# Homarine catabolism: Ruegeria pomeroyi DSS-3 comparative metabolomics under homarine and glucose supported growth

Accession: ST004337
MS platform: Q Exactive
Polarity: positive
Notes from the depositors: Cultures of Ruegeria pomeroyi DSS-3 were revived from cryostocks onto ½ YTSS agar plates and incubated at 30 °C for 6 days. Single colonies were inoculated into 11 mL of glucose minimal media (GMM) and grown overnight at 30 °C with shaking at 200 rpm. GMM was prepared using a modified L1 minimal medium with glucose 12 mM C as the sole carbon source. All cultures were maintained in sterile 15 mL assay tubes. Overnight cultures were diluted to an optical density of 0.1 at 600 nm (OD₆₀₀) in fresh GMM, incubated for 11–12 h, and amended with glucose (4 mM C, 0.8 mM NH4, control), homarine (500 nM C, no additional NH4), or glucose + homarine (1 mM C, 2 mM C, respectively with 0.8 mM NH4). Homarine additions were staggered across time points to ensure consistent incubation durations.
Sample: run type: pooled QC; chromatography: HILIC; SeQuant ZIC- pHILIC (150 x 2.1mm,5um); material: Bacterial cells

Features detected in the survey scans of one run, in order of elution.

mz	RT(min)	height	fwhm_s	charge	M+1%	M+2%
125.082	17.67	3.8e4	271	-	-	-
124.041	17.67	2.3e4	15	-	-	-
179.035	17.67	2.0e4	10	-	-	-
281.983	17.67	1.8e4	10	-	-	-
234.185	17.67	1.6e4	58	-	-	-
112.040	17.67	1.3e4	10	-	-	-
329.280	17.67	1.3e4	7	-	-	-
127.075	17.72	1.8e4	8	-	-	-
256.166	17.72	1.4e4	100	-	-	-
416.861	17.74	2.0e4	96	-	-	-
100.076	17.75	1.0e5	142	-	-	-
422.869	17.75	2.2e4	86	-	-	-
400.887	17.77	9.3e4	379	-	-	-
382.877	17.87	2.4e4	118	-	-	-
186.185	17.87	1.4e4	129	-	-	-
420.877	17.92	1.4e4	26	-	-	-
322.910	17.93	4.4e4	304	-	-	-
475.893	17.95	1.4e4	114	-	-	-
124.041	18.03	2.2e4	29	-	-	-
111.069	18.12	7.1e4	225	-	-	-
456.882	18.13	1.5e4	243	-	-	-
123.117	18.21	1.3e4	37	-	-	-
120.056	18.26	1.3e4	62	-	-	-
158.077	18.30	2.3e4	136	-	-	-
61.042	18.33	1.9e4	55	-	-	-
221.017	18.33	1.3e4	43	-	-	-
124.041	18.36	2.4e4	35	-	-	-
401.887	18.38	2.5e4	160	-	-	-
162.009	18.38	2.4e4	175	-	-	-
300.928	18.42	1.5e4	60	-	-	-
226.159	18.44	1.3e4	195	-	-	-
164.007	18.46	1.4e4	42	-	-	-
151.097	18.48	1.4e4	118	-	-	-
474.894	18.49	3.5e4	254	-	-	-
156.138	18.52	1.3e4	142	-	-	-
74.061	18.54	8.7e4	232	-	-	-
396.916	18.56	6.4e4	326	-	-	-
61.042	18.56	1.9e4	17	-	-	-
119.083	18.57	1.4e4	84	-	-	-
518.901	18.61	1.4e4	51	-	-	-
469.938	18.64	3.2e4	197	-	-	-
304.899	18.67	1.6e4	14	-	-	-
80.050	18.75	8.3e4	5	-	-	-
391.961	18.75	6.4e4	219	-	-	-
184.037	18.79	1.4e4	32	-	-	-
76.040	18.84	1.4e4	70	-	-	-
352.259	18.90	2.3e4	373	-	-	-
124.041	18.93	2.2e4	23	-	-	-
351.937	18.95	1.3e4	46	-	-	-
117.103	18.97	1.3e4	6	-	-	-
125.107	19.00	1.3e4	115	-	-	-
105.045	19.02	1.6e4	118	-	-	-
600.849	19.10	1.3e4	85	-	-	-
141.113	19.12	5.9e4	99	-	-	-
120.091	19.12	1.8e4	159	-	-	-
495.934	19.21	1.3e4	113	-	-	-
155.118	19.24	1.3e4	109	-	-	-
269.125	19.28	3.3e4	48	-	-	-
435.951	19.28	1.4e4	173	-	-	-
392.960	19.36	2.0e4	182	-	-	-
124.041	19.36	1.9e4	24	-	-	-
124.042	19.43	2.0e4	12	-	-	-
148.112	19.44	1.3e4	38	-	-	-
119.084	19.44	1.3e4	29	-	-	-
88.076	19.49	1.0e5	119	-	-	-
320.969	19.52	1.6e4	86	-	-	-
149.117	19.52	1.3e4	66	-	-	-
95.069	19.54	4.5e4	33	-	-	-
130.086	19.61	6.0e4	39	-	-	-
147.113	19.62	9.2e4	28	-	-	-
143.040	19.62	8.1e4	98	-	-	-
500.890	19.62	1.7e4	153	-	-	-
141.047	19.62	1.4e4	23	-	-	-
84.081	19.64	2.3e4	31	-	-	-
318.939	19.67	1.3e4	31	-	-	-
518.901	19.72	1.3e4	24	-	-	-
119.083	19.72	1.3e4	20	-	-	-
216.095	19.74	2.0e4	31	-	-	-
444.895	19.75	1.5e4	168	-	-	-
578.867	19.79	1.5e4	71	-	-	-
124.041	19.89	2.3e4	22	-	-	-
169.122	19.90	1.5e4	107	-	-	-
61.068	19.90	1.4e4	66	-	-	-
156.991	19.93	1.3e4	46	-	-	-
344.892	20.00	1.5e4	224	-	-	-
522.872	20.03	1.5e4	151	-	-	-
390.964	20.16	1.8e4	164	-	-	-
174.113	20.21	1.3e4	259	-	-	-
224.100	20.24	1.7e4	24	-	-	-
60.067	20.28	3.6e4	22	-	-	-
124.041	20.28	2.1e4	12	-	-	-
119.083	20.34	1.3e4	26	-	-	-
318.939	20.41	1.3e4	12	-	-	-
80.050	20.47	1.0e5	158	-	-	-
138.105	20.47	2.3e4	11	-	-	-
127.050	20.47	1.5e4	117	-	-	-
321.914	20.50	1.5e4	155	-	-	-
150.027	20.52	3.3e4	626	-	-	-
395.919	20.52	2.0e4	190	-	-	-
169.122	20.52	1.4e4	105	-	-	-
120.056	20.52	1.4e4	69	-	-	-
141.113	20.54	5.2e4	83	-	-	-
124.041	20.55	2.7e4	30	-	-	-
130.098	20.55	1.8e4	36	-	-	-
107.086	20.55	1.3e4	102	-	-	-
184.130	20.57	6.2e4	30	-	-	-
402.884	20.57	2.0e4	11	-	-	-
101.108	20.58	2.2e4	131	-	-	-
138.105	20.60	3.8e4	9	-	-	-
176.116	20.60	1.4e4	31	-	-	-
151.087	20.60	1.3e4	69	-	-	-
60.067	20.62	3.6e4	41	-	-	-
457.879	20.62	2.3e4	240	-	-	-
397.915	20.62	2.1e4	7	-	-	-
138.105	20.65	3.3e4	14	-	-	-
229.091	20.65	1.8e4	24	-	-	-
229.117	20.65	1.3e4	24	-	-	-
266.915	20.68	1.4e4	96	-	-	-
479.862	20.68	1.4e4	81	-	-	-
74.061	20.69	1.0e5	124	-	-	-
167.104	20.71	3.1e4	28	-	-	-
119.083	20.71	1.8e4	23	-	-	-
207.109	20.73	4.7e4	25	-	-	-
187.132	20.73	2.4e4	29	-	-	-
98.985	20.73	1.3e4	152	-	-	-
62.983	20.74	1.1e5	19	-	-	-
73.065	20.74	1.3e4	149	-	-	-
139.087	20.74	1.3e4	65	-	-	-
122.085	20.76	2.4e4	28	-	-	-
77.043	20.78	8.4e4	29	-	-	-
195.122	20.79	1.4e4	100	-	-	-
399.891	20.82	2.8e4	146	-	-	-
318.939	20.82	1.3e4	44	-	-	-
244.933	20.89	2.6e4	218	-	-	-
138.105	20.89	1.7e4	8	-	-	-
125.071	20.97	3.5e4	164	-	-	-
136.950	20.97	3.2e4	59	-	-	-
257.968	21.02	1.3e4	26	-	-	-
334.090	21.13	1.4e4	53	-	-	-
153.958	21.19	1.5e4	27	-	-	-
150.091	21.26	1.6e4	449	-	-	-
155.107	21.26	1.4e4	227	-	-	-
136.950	21.31	3.7e4	8	-	-	-
259.916	21.37	2.5e4	43	-	-	-
133.061	21.37	1.3e4	246	-	-	-
336.859	21.39	1.8e4	53	-	-	-
123.117	21.39	1.5e4	180	-	-	-
277.925	21.42	1.5e4	52	-	-	-
112.062	21.45	5.1e4	19	-	-	-
136.950	21.45	3.8e4	28	-	-	-
107.061	21.45	1.5e4	8	-	-	-
73.040	21.47	1.0e5	158	-	-	-
222.965	21.47	3.4e4	38	-	-	-
105.043	21.47	3.1e4	5	-	-	-
100.087	21.47	2.4e4	6	-	-	-
185.941	21.47	2.0e4	24	-	-	-
120.056	21.47	2.0e4	14	-	-	-
300.943	21.47	1.8e4	7	-	-	-
86.097	21.47	1.5e4	26	-	-	-
226.967	21.47	1.4e4	14	-	-	-
224.966	21.47	1.4e4	34	-	-	-
140.107	21.47	1.3e4	20	-	-	-
97.051	21.49	1.4e4	17	-	-	-
183.939	21.50	1.6e4	45	-	-	-
141.113	21.52	5.5e4	45	-	-	-
119.083	21.52	1.3e4	20	-	-	-
126.092	21.57	1.3e4	151	-	-	-
91.042	21.57	1.3e4	72	-	-	-
60.067	21.68	3.3e4	15	-	-	-
88.076	21.71	1.1e5	85	-	-	-
73.040	21.71	1.1e5	12	-	-	-
141.113	21.71	4.5e4	45	-	-	-
95.050	21.76	8.3e4	191	-	-	-
119.083	21.76	1.3e4	9	-	-	-
274.944	21.83	1.4e4	14	-	-	-
402.884	21.91	1.3e4	35	-	-	-
88.076	21.96	1.1e5	22	-	-	-
60.067	21.99	3.0e4	11	-	-	-
397.914	22.04	1.6e4	72	-	-	-
84.058	22.04	1.3e4	71	-	-	-
74.061	22.12	1.1e5	21	-	-	-
178.058	22.12	1.8e4	16	-	-	-
136.950	22.17	4.5e4	30	-	-	-
60.067	22.18	2.5e4	5	-	-	-
166.050	22.18	1.4e4	47	-	-	-
60.067	22.27	2.6e4	6	-	-	-
168.077	22.27	1.3e4	45	-	-	-
136.950	22.33	4.2e4	5	-	-	-
88.076	22.36	1.0e5	38	-	-	-
60.067	22.36	2.7e4	17	-	-	-
80.050	22.46	1.0e5	9	-	-	-
136.112	22.46	7.3e4	88	1	12	-
149.082	22.46	1.3e4	52	-	-	-
402.884	22.48	1.3e4	17	-	-	-
160.901	22.56	1.9e4	32	-	-	-
479.862	22.59	1.5e4	27	-	-	-
136.950	22.62	4.6e4	16	-	-	-
218.936	22.62	1.9e4	142	-	-	-
60.067	22.65	3.2e4	16	-	-	-
379.901	22.70	1.7e4	118	-	-	-
